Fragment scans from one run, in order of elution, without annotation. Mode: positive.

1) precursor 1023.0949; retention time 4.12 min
Product m/z | 337.2545 | 462.2666 | 463.2699 | 464.2283 | 464.2692 | 480.2780 | 481.2802 | 482.2788 | 498.2897 | 499.2925 | 500.2891 | 516.2960 | 517.2993 | 518.3029 | 1013.5801 | 1014.5868 | 1015.5978
intensity | 732 | 9312 | 2393 | 461 | 1055 | 9248 | 2573 | 776 | 10000 | 2976 | 1049 | 5029 | 1664 | 529 | 1891 | 1200 | 467

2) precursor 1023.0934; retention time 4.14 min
Product m/z | 337.2499 | 462.1510 | 462.2680 | 463.2664 | 464.2811 | 480.1723 | 480.2776 | 481.2796 | 482.2734 | 498.2859 | 499.2900 | 500.2937 | 516.2969 | 517.3041 | 518.3053 | 1013.5849 | 1014.5906 | 1015.5712
intensity | 475 | 443 | 8560 | 2080 | 638 | 463 | 8008 | 2717 | 855 | 10000 | 3274 | 875 | 4128 | 1804 | 666 | 1886 | 1332 | 620

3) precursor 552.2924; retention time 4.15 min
Product m/z | 104.1056 | 125.0013 | 184.0735 | 185.0767 | 518.2184 | 536.2388 | 552.2952
intensity | 2065 | 518 | 10000 | 774 | 462 | 763 | 1449

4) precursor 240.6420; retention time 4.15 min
Product m/z | 105.0682 | 108.0131 | 126.0206 | 128.0170 | 129.0726 | 131.0836 | 133.1021 | 143.0837 | 144.0915 | 145.0996 | 147.1178 | 155.0844 | 157.1005 | 158.1035 | 159.1156 | 169.0979 | 171.1164 | 183.1139 | 185.1326 | 186.1394 | 195.1139 | 197.1333 | 198.1352 | 199.1453 | 201.1642 | 209.1336 | 211.1485 | 213.1305 | 213.1560 | 214.1697 | 215.1804 | 225.1679 | 227.1424 | 227.1776 | 237.1647 | 238.1725
intensity | 1696 | 1608 | 10000 | 509 | 866 | 599 | 1245 | 1121 | 795 | 1469 | 1248 | 1217 | 1205 | 860 | 854 | 804 | 1515 | 879 | 1304 | 574 | 1099 | 1198 | 559 | 1971 | 1217 | 708 | 1046 | 559 | 1055 | 729 | 661 | 717 | 668 | 841 | 1708 | 729

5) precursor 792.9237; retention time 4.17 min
Product m/z | 337.2501 | 338.2573 | 462.2666 | 463.2691 | 464.2758 | 480.2758 | 481.2789 | 482.2822 | 498.2838 | 499.2961 | 500.2159 | 516.2983 | 520.2672 | 538.2819 | 539.2855 | 554.2516 | 560.2623
intensity | 2059 | 667 | 10000 | 2639 | 598 | 3164 | 1318 | 480 | 2085 | 564 | 950 | 768 | 734 | 2791 | 1066 | 758 | 533

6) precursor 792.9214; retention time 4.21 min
Product m/z | 337.2508 | 338.2601 | 413.2609 | 462.2659 | 463.2714 | 464.2715 | 480.2741 | 481.2837 | 498.2845 | 499.2937 | 500.2163 | 516.3010 | 518.2297 | 520.2699 | 538.2766 | 539.2818 | 540.2859 | 554.2432 | 560.2605
intensity | 1924 | 475 | 438 | 10000 | 3345 | 946 | 3167 | 1209 | 1925 | 640 | 1271 | 859 | 481 | 737 | 4399 | 1637 | 400 | 593 | 625

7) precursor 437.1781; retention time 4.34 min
Product m/z | 105.0626 | 114.0675 | 120.0827 | 130.0827 | 136.0709 | 137.0450 | 145.1029 | 147.1188 | 171.1135 | 173.1302 | 184.0746 | 187.0955 | 187.1477 | 212.0811 | 213.1539 | 214.1281 | 226.1794 | 227.1750 | 231.1253 | 232.1138 | 252.1736 | 291.0855 | 295.2266 | 305.1256 | 335.2722 | 353.2436 | 353.2796 | 364.2954 | 365.2661 | 379.1382 | 382.2992 | 400.3035 | 418.9767 | 435.2118 | 435.2619 | 437.1761
intensity | 329 | 366 | 382 | 342 | 339 | 312 | 349 | 479 | 342 | 306 | 359 | 901 | 542 | 309 | 526 | 396 | 372 | 359 | 1194 | 758 | 319 | 303 | 303 | 312 | 342 | 648 | 1396 | 509 | 342 | 366 | 346 | 479 | 306 | 542 | 532 | 10000

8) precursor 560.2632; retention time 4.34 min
Product m/z | 104.0823 | 126.0242 | 129.1050 | 138.0214 | 147.1084 | 148.0035 | 169.0502 | 176.1103 | 184.0725 | 199.1834 | 203.0967 | 208.0625 | 213.0778 | 231.1412 | 242.0062 | 253.2217 | 290.1451 | 305.0971 | 319.2395 | 337.2440 | 345.0318 | 386.2927 | 408.2748 | 418.1312 | 418.2756 | 430.7362 | 462.2659 | 468.2469 | 484.2318 | 506.2293 | 524.2527 | 554.2377 | 557.2440 | 558.1922 | 558.2440 | 560.2621
intensity | 238 | 274 | 272 | 264 | 251 | 458 | 228 | 230 | 693 | 277 | 230 | 241 | 220 | 223 | 248 | 230 | 230 | 339 | 241 | 367 | 225 | 298 | 259 | 238 | 629 | 259 | 453 | 228 | 223 | 228 | 486 | 714 | 362 | 316 | 753 | 10000

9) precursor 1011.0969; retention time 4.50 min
Product m/z | 462.2669 | 464.2822 | 465.2879 | 466.2789 | 480.2769 | 482.2917 | 483.2950 | 484.2951 | 498.2887 | 500.3027 | 501.3090 | 504.2777 | 516.2968 | 522.2838 | 523.2880 | 524.2869 | 999.6006 | 1000.6093
intensity | 1937 | 10000 | 3125 | 988 | 1558 | 4209 | 1155 | 421 | 1382 | 1824 | 523 | 864 | 966 | 8018 | 2493 | 643 | 1087 | 757

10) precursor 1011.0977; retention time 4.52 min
Product m/z | 462.2646 | 464.2812 | 465.2845 | 466.2826 | 480.2762 | 482.2926 | 483.2965 | 498.2882 | 500.3025 | 501.3035 | 504.2746 | 516.2981 | 522.2842 | 523.2880 | 524.2885 | 999.6039 | 1000.6071
intensity | 1803 | 10000 | 3083 | 925 | 1368 | 4419 | 1550 | 1427 | 1621 | 427 | 676 | 858 | 8267 | 2412 | 819 | 839 | 657

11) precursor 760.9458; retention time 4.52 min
Product m/z | 462.2681 | 464.2806 | 465.2839 | 466.2857 | 482.2925 | 483.2901 | 486.2635 | 487.2687 | 504.2738 | 505.2793 | 522.2855 | 523.2885 | 524.2857
intensity | 669 | 10000 | 3223 | 975 | 1289 | 433 | 2377 | 651 | 2522 | 803 | 5771 | 1605 | 598

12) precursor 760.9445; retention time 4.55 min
Product m/z | 462.2649 | 464.2807 | 465.2846 | 466.2807 | 482.2926 | 483.2921 | 486.2631 | 487.2688 | 504.2736 | 505.2760 | 522.2858 | 523.2876 | 524.2915
intensity | 963 | 10000 | 3064 | 1142 | 1315 | 455 | 2578 | 637 | 2455 | 687 | 5654 | 1660 | 423

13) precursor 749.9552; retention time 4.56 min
Product m/z | 464.2810 | 465.2837 | 466.2808 | 482.2918
intensity | 10000 | 3147 | 926 | 1242

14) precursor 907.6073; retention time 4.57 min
Product m/z | 319.2431 | 337.2490 | 338.2561 | 354.2780 | 355.2809 | 372.2883 | 373.2946 | 390.3001 | 391.3044 | 408.3084 | 409.3154 | 464.2838 | 465.2845 | 466.2805 | 482.2930
intensity | 598 | 2206 | 565 | 10000 | 2466 | 5635 | 1561 | 1688 | 441 | 2632 | 864 | 4253 | 1155 | 505 | 454

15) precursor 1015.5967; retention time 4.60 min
Product m/z | 337.2520 | 462.2669 | 463.2685 | 464.2809 | 465.2850 | 466.2842 | 480.2767 | 481.2821 | 482.2912 | 483.2976 | 486.2654 | 498.2877 | 504.2779 | 516.2994 | 522.2850 | 523.2856 | 524.2831 | 965.5020
intensity | 733 | 4785 | 1571 | 10000 | 3289 | 1011 | 2081 | 534 | 1737 | 563 | 938 | 1125 | 964 | 452 | 2866 | 1049 | 502 | 421

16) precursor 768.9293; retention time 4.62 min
Product m/z | 462.2679 | 464.2824 | 465.2847 | 466.2829 | 482.2928 | 486.2682 | 487.2680 | 502.2278 | 504.2703 | 505.2757 | 522.2863 | 523.2883 | 538.2787
intensity | 647 | 10000 | 3188 | 1125 | 893 | 998 | 547 | 555 | 1736 | 530 | 4141 | 1125 | 489

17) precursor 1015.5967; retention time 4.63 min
Product m/z | 337.2516 | 462.2662 | 463.2696 | 464.2824 | 465.2868 | 466.2816 | 480.2766 | 481.2814 | 482.2917 | 483.2963 | 486.2640 | 498.2874 | 500.3028 | 504.2716 | 516.2993 | 522.2863 | 523.2897 | 524.2830
intensity | 550 | 4836 | 1609 | 10000 | 3447 | 942 | 2058 | 676 | 1987 | 670 | 728 | 1234 | 587 | 994 | 550 | 3215 | 987 | 530

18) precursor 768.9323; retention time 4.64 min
Product m/z | 215.1778 | 339.2670 | 462.2642 | 464.1809 | 464.2820 | 465.2851 | 466.2846 | 482.2977 | 486.2616 | 502.2346 | 504.2712 | 522.2849 | 523.2848 | 538.2801
intensity | 406 | 780 | 437 | 451 | 10000 | 2722 | 1057 | 967 | 1051 | 471 | 1512 | 4104 | 1110 | 423

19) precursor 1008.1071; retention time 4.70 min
Product m/z | 462.2660 | 463.2763 | 464.2816 | 465.2850 | 466.2837 | 467.2824 | 480.2777 | 481.2874 | 482.2910 | 483.2928 | 484.2926 | 486.2675 | 498.2837 | 499.2848 | 500.3040 | 501.3106 | 504.2779 | 516.2997 | 522.2845 | 523.2863 | 524.2847 | 999.6159 | 1000.5913
intensity | 1216 | 478 | 10000 | 3318 | 1242 | 807 | 1132 | 427 | 4253 | 1559 | 439 | 421 | 1242 | 461 | 1929 | 690 | 844 | 822 | 6206 | 1989 | 658 | 777 | 425

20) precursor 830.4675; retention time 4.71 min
Product m/z | 120.0799 | 121.0837 | 129.0976 | 171.1110 | 215.1431 | 219.1092 | 219.1483 | 220.1552 | 221.1232 | 232.1425 | 240.1395 | 247.1380 | 248.1476 | 249.1254 | 258.1387 | 345.2103 | 348.1904 | 349.1947 | 356.1677 | 416.2672 | 417.2652 | 464.2819 | 465.2814 | 482.2979 | 486.2776 | 503.2448 | 503.3047 | 504.2882 | 522.2792 | 538.2626 | 568.2620 | 602.3610 | 603.3666 | 701.4387 | 800.5019 | 828.3588
intensity | 3901 | 911 | 746 | 814 | 789 | 1425 | 10000 | 1554 | 789 | 1560 | 936 | 9331 | 2986 | 1309 | 765 | 1199 | 3333 | 1009 | 753 | 1132 | 978 | 5479 | 1542 | 820 | 875 | 1260 | 2147 | 1138 | 1755 | 814 | 777 | 1670 | 893 | 3145 | 1646 | 759

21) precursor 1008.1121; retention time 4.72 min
Product m/z | 462.2676 | 464.2801 | 465.2824 | 466.2843 | 467.2864 | 480.2788 | 481.2862 | 482.2923 | 483.3005 | 484.2907 | 498.2855 | 500.3016 | 501.3071 | 504.2769 | 516.2939 | 522.2844 | 523.2905 | 999.6124 | 1000.6151
intensity | 1335 | 10000 | 2920 | 1256 | 628 | 1191 | 468 | 4185 | 1082 | 581 | 1118 | 1763 | 549 | 1185 | 822 | 4846 | 1600 | 618 | 464

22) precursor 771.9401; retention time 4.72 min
Product m/z | 148.0061 | 201.1658 | 208.0648 | 274.2620 | 339.2523 | 462.2729 | 464.2833 | 465.2294 | 465.2856 | 466.2846 | 480.2828 | 482.2198 | 482.2925 | 486.2644 | 487.2682 | 500.2946 | 502.2370 | 504.2751 | 505.2831 | 520.2564 | 522.2100 | 522.2866 | 523.2614 | 523.2993 | 524.2916 | 538.2625 | 539.2626 | 544.2606
intensity | 676 | 786 | 618 | 630 | 487 | 1268 | 10000 | 600 | 3601 | 1216 | 409 | 485 | 1149 | 2698 | 1112 | 735 | 763 | 2271 | 857 | 522 | 710 | 7178 | 1365 | 2185 | 1140 | 662 | 544 | 416

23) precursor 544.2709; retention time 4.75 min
Product m/z | 126.0218 | 145.1007 | 171.1220 | 173.1301 | 175.1449 | 183.1166 | 184.0734 | 185.1332 | 187.1448 | 199.1523 | 201.1569 | 211.1436 | 213.1678 | 215.1348 | 225.1626 | 227.1721 | 236.0942 | 239.1792 | 251.1743 | 253.1945 | 255.1736 | 255.2122 | 279.2150 | 281.2253 | 282.2305 | 335.2709 | 363.2694 | 364.2684 | 365.2845 | 397.3147 | 461.3185 | 488.2886 | 489.2818 | 490.2960 | 491.3057 | 544.2699
intensity | 552 | 935 | 590 | 789 | 561 | 534 | 834 | 691 | 608 | 901 | 489 | 615 | 886 | 637 | 991 | 666 | 762 | 491 | 927 | 1575 | 832 | 540 | 868 | 2776 | 884 | 1700 | 1561 | 511 | 1014 | 545 | 713 | 2942 | 1409 | 1964 | 498 | 10000

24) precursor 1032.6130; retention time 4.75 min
Product m/z | 399.3212 | 417.3365 | 462.2676 | 463.2741 | 464.2812 | 465.2841 | 466.2852 | 480.2752 | 482.2931 | 483.2935 | 498.2847 | 500.3027 | 522.2809
intensity | 757 | 645 | 1204 | 411 | 10000 | 2830 | 758 | 774 | 2029 | 594 | 402 | 1050 | 703

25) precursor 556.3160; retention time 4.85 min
Product m/z | 349.2889 | 377.2827 | 439.3168 | 440.3213 | 457.3260 | 458.3306 | 475.3377 | 476.3415 | 477.3438 | 502.2991 | 503.3002 | 504.3131
intensity | 405 | 649 | 1349 | 456 | 3667 | 1082 | 10000 | 3127 | 626 | 1218 | 449 | 434

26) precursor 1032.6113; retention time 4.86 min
Product m/z | 399.3240 | 417.3395 | 462.2683 | 464.2812 | 465.2832 | 466.2840 | 479.2803 | 482.2873 | 483.2871 | 484.3036 | 497.2935 | 500.3034
intensity | 630 | 467 | 408 | 10000 | 2793 | 1044 | 541 | 1848 | 594 | 441 | 690 | 582

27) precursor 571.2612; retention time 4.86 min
Product m/z | 137.0455 | 197.1304 | 199.0715 | 361.2906 | 362.2853 | 377.2848 | 379.2652 | 379.2895 | 439.3207 | 440.3170 | 455.2834 | 457.3267 | 458.3352 | 473.2930 | 475.2496 | 475.3377 | 476.3379 | 493.3549 | 502.2709 | 502.3064 | 504.3116 | 515.3328 | 516.3406 | 533.3564 | 534.3260 | 534.3556 | 535.2479 | 551.3574 | 553.2558 | 554.2605 | 571.2588
intensity | 2783 | 377 | 358 | 401 | 338 | 401 | 516 | 458 | 911 | 356 | 338 | 2903 | 915 | 466 | 446 | 8408 | 2173 | 358 | 690 | 1055 | 597 | 2820 | 865 | 518 | 346 | 443 | 444 | 942 | 1715 | 679 | 10000

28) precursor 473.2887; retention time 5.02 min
Product m/z | 100.9876 | 105.0637 | 107.0921 | 114.0619 | 146.0988 | 147.1153 | 149.1327 | 159.1111 | 161.1285 | 163.1202 | 166.0754 | 183.9892 | 184.0686 | 197.1319 | 207.1448 | 209.1346 | 215.1699 | 221.1386 | 235.0847 | 251.1608 | 253.1852 | 265.1409 | 275.1654 | 281.1302 | 307.1007 | 330.1352 | 360.2975 | 399.2911 | 399.3228 | 400.3076 | 425.2766 | 438.3055 | 456.2974 | 471.2643 | 471.3209 | 473.2888
intensity | 373 | 381 | 349 | 381 | 434 | 430 | 381 | 576 | 324 | 369 | 361 | 430 | 418 | 466 | 430 | 588 | 442 | 397 | 547 | 406 | 357 | 389 | 341 | 482 | 316 | 531 | 328 | 629 | 937 | 450 | 328 | 353 | 389 | 823 | 373 | 10000

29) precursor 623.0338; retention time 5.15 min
Product m/z | 267.9425 | 269.9387 | 289.9411 | 291.9319 | 329.9558 | 331.9543 | 351.9585 | 353.9565 | 373.9656 | 393.9706 | 395.9692 | 413.9764 | 415.9734 | 416.9548 | 455.9873 | 457.9854 | 475.9948 | 477.9875 | 478.9898 | 540.0073 | 541.0095 | 558.0168 | 559.0136 | 585.2852 | 603.2885 | 623.0334
intensity | 426 | 512 | 558 | 430 | 414 | 1304 | 1018 | 598 | 457 | 2496 | 421 | 1599 | 1699 | 493 | 1934 | 643 | 2263 | 3920 | 507 | 10000 | 1249 | 3876 | 410 | 540 | 743 | 9685

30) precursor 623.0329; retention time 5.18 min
Product m/z | 287.9471 | 289.9415 | 290.9278 | 331.9499 | 349.9652 | 351.9570 | 352.9426 | 391.9734 | 393.9676 | 395.9620 | 413.9777 | 415.9754 | 455.9897 | 457.9794 | 475.9926 | 477.9876 | 478.9823 | 540.0052 | 541.0060 | 558.0189 | 559.0230 | 623.0315
intensity | 430 | 615 | 469 | 1049 | 404 | 661 | 443 | 407 | 1828 | 585 | 1890 | 1169 | 2362 | 712 | 1975 | 4532 | 564 | 10000 | 955 | 3905 | 583 | 9509

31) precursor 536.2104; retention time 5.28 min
Product m/z | 104.1105 | 109.1051 | 126.0214 | 148.0054 | 149.0244 | 171.1203 | 175.1424 | 184.0400 | 184.0720 | 193.0493 | 195.1112 | 207.0642 | 208.0611 | 213.1488 | 227.1545 | 251.0919 | 252.0974 | 295.1137 | 337.2596 | 338.2543 | 359.2182 | 384.1812 | 386.1968 | 395.2427 | 396.2567 | 413.2647 | 414.2720 | 439.3181 | 457.3290 | 462.2589 | 463.2757 | 484.2405 | 502.2381 | 502.2691 | 520.2693 | 533.3261
intensity | 922 | 981 | 1088 | 5459 | 911 | 938 | 810 | 762 | 3906 | 8140 | 970 | 1428 | 784 | 757 | 757 | 10000 | 2175 | 1840 | 2228 | 1370 | 938 | 885 | 800 | 1029 | 757 | 1865 | 1460 | 1178 | 1295 | 2041 | 1865 | 2595 | 1168 | 928 | 1205 | 789

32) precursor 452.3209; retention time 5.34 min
Product m/z | 104.1064 | 105.0691 | 109.0652 | 121.1009 | 125.0007 | 127.0745 | 131.0842 | 135.1161 | 145.0994 | 147.1182 | 157.0982 | 159.1178 | 161.1355 | 171.1185 | 173.1307 | 184.0737 | 197.1301 | 199.1428 | 207.0619 | 211.1488 | 213.1628 | 215.1732 | 225.1621 | 227.1814 | 239.1797 | 253.1940 | 254.2018 | 255.2069 | 256.2157 | 271.2037 | 273.1868 | 307.2426 | 381.2775 | 382.2778 | 399.2899 | 400.2873
intensity | 2888 | 527 | 732 | 416 | 867 | 991 | 484 | 579 | 1151 | 658 | 466 | 1190 | 490 | 794 | 483 | 3528 | 689 | 485 | 537 | 527 | 854 | 592 | 525 | 720 | 823 | 10000 | 7842 | 2874 | 456 | 1243 | 406 | 1008 | 8457 | 1653 | 1526 | 465

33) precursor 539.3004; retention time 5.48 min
Product m/z | 148.0018 | 184.0725 | 441.3323 | 442.3341 | 443.3381 | 459.3433 | 460.3466 | 461.3508 | 481.2191 | 484.2513
intensity | 697 | 8076 | 8350 | 2484 | 459 | 10000 | 3828 | 497 | 405 | 634

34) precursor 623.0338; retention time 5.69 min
Product m/z | 245.9319 | 287.9543 | 289.9475 | 331.9499 | 333.9484 | 351.9624 | 352.9466 | 353.9455 | 371.9731 | 373.9697 | 393.9692 | 395.9621 | 413.9762 | 415.9691 | 455.9813 | 457.9807 | 475.9911 | 477.9901 | 478.9919 | 540.0049 | 541.0065 | 558.0167 | 559.0160 | 623.0319
intensity | 565 | 558 | 455 | 1329 | 464 | 985 | 387 | 559 | 507 | 435 | 2468 | 524 | 1541 | 1579 | 1418 | 700 | 2455 | 3428 | 625 | 9650 | 1454 | 2975 | 575 | 10000

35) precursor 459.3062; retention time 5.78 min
Product m/z | 105.0588 | 111.0761 | 116.9940 | 123.1213 | 131.0894 | 135.1165 | 147.1095 | 157.0568 | 165.1288 | 167.0984 | 172.1230 | 174.0730 | 174.1495 | 181.0271 | 184.0716 | 210.1223 | 210.1439 | 219.1749 | 255.1741 | 271.1961 | 274.0887 | 313.2607 | 335.0924 | 363.2106 | 392.1810 | 456.3009 | 457.2910 | 459.3049
intensity | 81 | 102 | 81 | 100 | 89 | 120 | 96 | 113 | 77 | 92 | 104 | 85 | 105 | 77 | 331 | 97 | 102 | 124 | 159 | 88 | 85 | 80 | 89 | 91 | 140 | 83 | 1146 | 10000

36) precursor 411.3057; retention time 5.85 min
Product m/z | 99.0452 | 108.0147 | 111.1213 | 123.1081 | 130.0588 | 130.0899 | 141.0964 | 145.0933 | 147.1104 | 157.1007 | 159.1242 | 185.0335 | 191.1471 | 210.1385 | 219.9545 | 228.9744 | 251.2438 | 252.1396 | 254.1829 | 255.2036 | 265.0077 | 285.2240 | 289.1590 | 321.2209 | 324.3286 | 338.2311 | 382.2511 | 394.2702 | 411.3039
intensity | 721 | 456 | 531 | 490 | 415 | 1147 | 381 | 381 | 669 | 438 | 461 | 386 | 484 | 392 | 427 | 421 | 536 | 531 | 392 | 479 | 381 | 398 | 381 | 456 | 461 | 398 | 438 | 519 | 10000

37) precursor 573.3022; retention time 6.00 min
Product m/z | 98.9838 | 104.1068 | 155.0100 | 184.0724 | 185.0755 | 239.2368 | 313.2710 | 314.2743
intensity | 422 | 826 | 1572 | 4536 | 412 | 480 | 10000 | 2423

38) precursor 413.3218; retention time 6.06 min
Product m/z | 104.1054 | 114.0895 | 120.0890 | 133.1059 | 139.1149 | 147.9952 | 149.1009 | 151.0695 | 151.1208 | 153.0670 | 157.1002 | 159.1202 | 171.1234 | 173.1374 | 183.1118 | 184.0697 | 185.1337 | 188.1098 | 189.1432 | 209.1186 | 209.1382 | 213.1673 | 215.1827 | 222.1138 | 241.1949 | 245.1518 | 253.1932 | 254.2009 | 255.2136 | 327.0780 | 328.0959 | 379.2715 | 395.3301 | 411.2683 | 411.3150 | 413.3223
intensity | 382 | 327 | 390 | 457 | 398 | 308 | 489 | 323 | 363 | 465 | 548 | 718 | 430 | 323 | 745 | 331 | 355 | 378 | 371 | 505 | 560 | 544 | 659 | 359 | 351 | 327 | 457 | 548 | 375 | 1021 | 410 | 489 | 446 | 363 | 426 | 10000

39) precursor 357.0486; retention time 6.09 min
Product m/z | 101.0673 | 102.0903 | 106.0838 | 117.0316 | 124.9930 | 147.0445 | 151.1054 | 152.0841 | 161.1305 | 163.0875 | 211.0741 | 211.1891 | 215.0202 | 225.0368 | 227.0195 | 243.2086 | 264.2629 | 266.2504 | 267.9822 | 268.9762 | 269.0162 | 285.0155 | 303.0137 | 314.3328 | 324.3305 | 324.9910 | 328.0860 | 337.3285 | 340.3473 | 341.0288 | 341.3313 | 341.3616 | 342.9951 | 343.9895 | 345.0018 | 354.3525
intensity | 487 | 1364 | 2961 | 571 | 507 | 507 | 507 | 468 | 545 | 481 | 649 | 513 | 545 | 500 | 500 | 474 | 500 | 487 | 598 | 916 | 468 | 2578 | 1227 | 468 | 637 | 896 | 500 | 643 | 3142 | 519 | 682 | 682 | 10000 | 3130 | 1409 | 721

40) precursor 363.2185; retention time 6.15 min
Product m/z | 95.0868 | 96.0904 | 105.0010 | 106.9965 | 108.0107 | 119.0825 | 125.9992 | 126.0196 | 133.0968 | 145.1024 | 155.0720 | 177.0258 | 195.0276 | 361.2343
intensity | 742 | 590 | 10000 | 1118 | 565 | 590 | 666 | 1519 | 445 | 843 | 1654 | 805 | 505 | 3994

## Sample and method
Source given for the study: animalia
Instrument: maXis
Preparation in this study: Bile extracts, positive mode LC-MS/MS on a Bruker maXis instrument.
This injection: material: bile; method: positive mode LC-MS/MS, maXis
Title: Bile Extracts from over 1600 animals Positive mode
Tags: Bile Acids, Animals, Bile Salts
